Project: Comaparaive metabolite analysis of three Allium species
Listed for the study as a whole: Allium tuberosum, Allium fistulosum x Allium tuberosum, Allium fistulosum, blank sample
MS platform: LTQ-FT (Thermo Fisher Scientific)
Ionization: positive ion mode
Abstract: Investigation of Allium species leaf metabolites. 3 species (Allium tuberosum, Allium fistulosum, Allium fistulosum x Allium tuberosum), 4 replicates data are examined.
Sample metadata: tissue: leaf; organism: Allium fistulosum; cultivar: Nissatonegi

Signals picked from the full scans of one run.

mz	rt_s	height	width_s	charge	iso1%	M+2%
423.180	1133	1.6e5	10	1	20	-
1110.289	1133	1.2e5	10	2	94	-
470.108	1135	2.2e6	12	1	15	14
1125.293	1137	1.1e6	16	1	56	18
590.110	1139	3.0e5	16	2	55	-
1152.254	1139	1.3e5	12	2	96	-
366.212	1141	1.1e5	16	-	-	-
711.789	1142	1.4e5	8	-	-	-
298.285	1144	1.3e5	10	-	-	-
235.181	1151	1.8e5	6	-	-	-
235.180	1156	2.0e5	19	-	-	-
389.217	1160	4.0e5	10	1	25	-
406.243	1160	1.6e5	8	1	18	-
558.106	1171	1.7e5	20	1	25	23
387.201	1178	2.7e5	9	1	14	-
235.180	1183	2.2e5	29	1	18	-
380.094	1186	8.6e6	9	1	1	9
381.098	1186	1.3e6	9	1	7	8
759.181	1186	4.0e5	6	1	24	17
380.095	1191	2.9e6	6	-	-	-
990.250	1191	1.8e5	9	1	43	-
412.121	1192	1.1e5	16	-	-	-
676.097	1194	5.5e5	21	1	19	14
638.121	1194	3.4e5	8	2	54	-
1221.315	1194	1.6e5	8	1	63	24
611.160	1195	2.3e6	9	1	36	7
470.108	1201	4.6e5	24	1	13	14
382.110	1212	1.8e6	10	1	15	8
560.122	1219	1.9e5	16	1	15	17
235.181	1231	2.0e5	7	-	-	-
235.180	1242	2.4e5	19	1	16	-
653.172	1242	1.5e5	11	1	35	-
667.150	1243	3.4e6	12	1	29	5
694.111	1243	3.1e5	11	2	76	-
1333.296	1243	2.3e5	9	1	62	30
402.065	1245	1.6e5	12	-	-	-
1136.253	1245	1.1e5	9	1	59	-
470.108	1246	1.1e6	20	1	13	13
235.180	1251	1.9e5	8	-	-	-
560.122	1260	1.6e5	23	-	-	-
235.180	1262	2.1e5	6	-	-	-
514.591	1262	1.2e5	13	2	48	-
933.229	1264	8.5e5	13	1	46	15
235.180	1264	2.2e5	22	-	-	-
611.160	1268	1.8e5	7	-	-	-
472.124	1275	2.0e5	9	1	14	-
470.108	1279	3.3e6	13	1	14	14
963.241	1279	6.6e5	13	1	49	16
933.230	1280	7.1e5	11	1	50	16
235.181	1280	2.1e5	13	-	-	-
235.181	1284	2.0e5	9	-	-	-
503.191	1286	2.2e5	11	1	22	-
235.181	1294	2.1e5	8	-	-	-
235.181	1307	2.1e5	7	1	17	-
628.129	1307	1.5e5	11	1	23	-
224.012	1307	1.0e5	9	-	-	-
444.093	1317	1.4e5	11	-	-	-
628.129	1325	1.1e5	11	1	23	17
337.041	1344	1.1e5	11	-	-	-
628.129	1344	1.1e5	9	1	27	-
611.160	1350	1.4e5	7	1	35	12
224.012	1350	1.1e5	11	-	-	-
919.250	1359	2.2e5	15	1	48	15
224.012	1359	1.1e5	16	-	-	-
589.191	1363	2.4e5	10	1	35	-
624.228	1363	1.2e5	10	1	31	-
235.180	1365	2.3e5	62	-	-	-
660.101	1369	2.6e5	11	1	27	-
235.181	1369	1.9e5	7	-	-	-
502.080	1376	3.0e5	38	-	-	-
224.012	1381	1.2e5	28	-	-	-
235.180	1390	2.6e5	16	1	16	-
991.235	1391	6.1e5	11	1	46	15
371.206	1391	5.9e5	7	1	16	-
660.102	1391	3.7e5	11	1	21	14
388.233	1391	1.4e5	9	-	-	-
1051.568	1399	1.5e5	7	-	-	-
235.180	1400	2.3e5	12	-	-	-
354.067	1402	1.8e5	10	-	-	-
337.041	1402	1.8e5	10	1	15	15
1197.627	1409	1.6e5	8	1	58	-
449.108	1409	1.3e5	9	1	38	-
1051.569	1411	7.7e5	8	1	58	18
373.222	1411	2.2e5	8	-	-	-
371.206	1411	2.2e5	10	1	18	-
609.218	1411	1.7e5	10	1	19	-
1051.540	1411	1.3e5	10	1	55	-
224.012	1415	1.3e5	32	-	-	-
1179.579	1419	1.7e5	8	1	66	16
1193.598	1425	2.3e6	11	1	65	22
633.267	1425	4.2e5	9	2	64	-
1194.563	1425	3.7e5	7	-	-	-
653.780	1425	3.1e5	9	2	67	-
1228.636	1425	2.2e5	9	1	67	26
624.261	1425	1.2e5	9	2	64	-
534.107	1430	1.2e6	17	1	15	13
969.400	1430	2.1e5	11	1	43	-
1047.539	1432	9.7e5	9	1	60	20
1047.508	1432	1.7e5	9	1	64	-
560.238	1432	1.3e5	9	2	45	-
